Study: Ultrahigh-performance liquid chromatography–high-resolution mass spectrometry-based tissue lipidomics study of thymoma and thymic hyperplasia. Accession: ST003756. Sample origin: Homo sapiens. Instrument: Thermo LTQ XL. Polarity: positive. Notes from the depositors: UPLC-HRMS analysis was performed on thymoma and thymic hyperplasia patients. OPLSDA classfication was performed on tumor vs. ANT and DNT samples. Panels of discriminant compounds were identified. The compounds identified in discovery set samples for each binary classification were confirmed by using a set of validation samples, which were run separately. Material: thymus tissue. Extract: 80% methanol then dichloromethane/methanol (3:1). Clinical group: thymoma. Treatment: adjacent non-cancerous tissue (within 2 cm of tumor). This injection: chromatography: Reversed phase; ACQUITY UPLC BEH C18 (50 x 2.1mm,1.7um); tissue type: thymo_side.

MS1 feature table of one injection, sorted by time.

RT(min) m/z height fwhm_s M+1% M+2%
0.53 564.355 1.8e4 6 28 -
0.53 151.096 1.8e4 4 - -
0.53 241.222 1.7e4 4 - -
0.53 608.382 1.4e4 6 - -
0.53 122.081 1.4e4 5 - -
0.53 173.078 1.3e4 5 - -
0.53 283.175 1.3e4 5 - -
0.53 163.123 1.3e4 5 - -
0.53 232.111 1.1e4 6 - -
0.53 172.169 1.1e4 5 - -
0.53 622.397 7.1e3 6 - -
0.53 199.990 5.8e3 4 - -
0.53 474.307 5.5e3 5 - -
0.53 599.375 4.4e3 7 - -
0.55 349.182 6.0e4 5 - -
0.55 116.070 5.6e4 6 - -
0.55 217.105 4.6e4 5 - -
0.55 365.156 2.7e4 6 - -
0.55 212.149 2.5e4 6 - -
0.55 240.181 2.3e4 7 - -
0.55 174.938 2.2e4 6 - -
0.55 393.207 2.2e4 5 - -
0.55 409.181 2.1e4 5 - -
0.55 497.194 2.0e4 5 39 -
0.55 321.130 1.7e4 6 - -
0.55 453.207 1.6e4 5 - -
0.55 138.054 1.3e4 6 - -
0.55 246.170 1.3e4 6 - -
0.55 437.233 1.1e4 4 - -
0.55 652.408 8.6e3 5 - -
0.55 372.258 6.3e3 6 - -
0.56 541.210 4.1e4 6 42 -
0.56 102.130 3.1e4 7 - -
0.56 284.270 3.1e4 5 - -
0.56 230.175 2.8e4 5 - -
0.56 172.133 2.5e4 5 - -
0.56 446.251 2.4e4 4 - -
0.56 541.218 1.8e4 6 48 -
0.56 210.169 1.7e4 4 - -
0.56 331.208 1.6e4 5 - -
